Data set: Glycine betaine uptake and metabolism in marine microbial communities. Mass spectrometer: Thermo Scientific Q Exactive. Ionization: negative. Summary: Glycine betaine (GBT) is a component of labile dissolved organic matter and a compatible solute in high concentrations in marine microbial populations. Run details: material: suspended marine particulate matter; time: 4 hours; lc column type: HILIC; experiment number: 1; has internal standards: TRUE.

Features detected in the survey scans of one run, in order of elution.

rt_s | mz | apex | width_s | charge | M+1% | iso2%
275 | 138.0663 | 1.2e5 | 8 | - | - | -
275 | 211.8823 | 1.2e5 | 7 | - | - | -
276 | 65.0133 | 5.7e5 | 4 | - | - | -
276 | 207.9447 | 1.2e5 | 14 | - | - | -
276 | 239.1398 | 1.2e5 | 13 | - | - | -
277 | 130.0400 | 4.8e5 | 4 | - | - | -
277 | 120.0556 | 4.2e5 | 4 | - | - | -
277 | 145.0510 | 4.1e5 | 9 | - | - | -
277 | 131.0353 | 3.5e5 | 7 | - | - | -
277 | 163.0616 | 3.5e5 | 8 | - | - | -
277 | 148.0507 | 3.2e5 | 5 | - | - | -
277 | 133.0509 | 2.5e5 | 14 | - | - | -
277 | 144.0557 | 2.2e5 | 3 | - | - | -
277 | 186.0779 | 1.9e5 | 18 | - | - | -
277 | 146.0237 | 1.1e5 | 8 | - | - | -
277 | 281.2484 | 8.4e4 | 10 | - | - | -
278 | 61.0047 | 2.4e5 | 17 | - | - | -
278 | 107.0239 | 1.3e5 | 14 | - | - | -
278 | 154.0866 | 8.8e4 | 12 | - | - | -
279 | 166.9566 | 1.1e5 | 6 | - | - | -
280 | 214.0802 | 1.9e5 | 25 | - | - | -
280 | 560.8764 | 1.2e5 | 10 | - | - | -
282 | 61.0268 | 2.6e5 | 7 | - | - | -
282 | 96.0079 | 1.0e5 | 11 | - | - | -
283 | 336.3276 | 1.4e5 | 19 | - | - | -
286 | 61.0169 | 2.9e5 | 8 | - | - | -
286 | 60.9667 | 2.1e5 | 12 | - | - | -
286 | 61.9981 | 1.7e5 | 8 | - | - | -
286 | 273.9172 | 8.7e4 | 11 | - | - | -
288 | 311.1691 | 1.0e5 | 9 | - | - | -
288 | 560.8766 | 1.0e5 | 10 | - | - | -
289 | 87.0076 | 1.5e5 | 9 | - | - | -
290 | 129.0911 | 1.6e5 | 43 | - | - | -
291 | 115.0390 | 2.1e5 | 55 | - | - | -
293 | 114.9351 | 5.8e5 | 10 | - | - | -
293 | 105.9348 | 1.1e5 | 14 | - | - | -
295 | 93.0002 | 6.3e5 | 15 | - | - | -
295 | 112.9845 | 9.4e4 | 5 | - | - | -
297 | 227.2014 | 1.6e5 | 86 | - | - | -
298 | 334.8964 | 1.1e5 | 13 | - | - | -
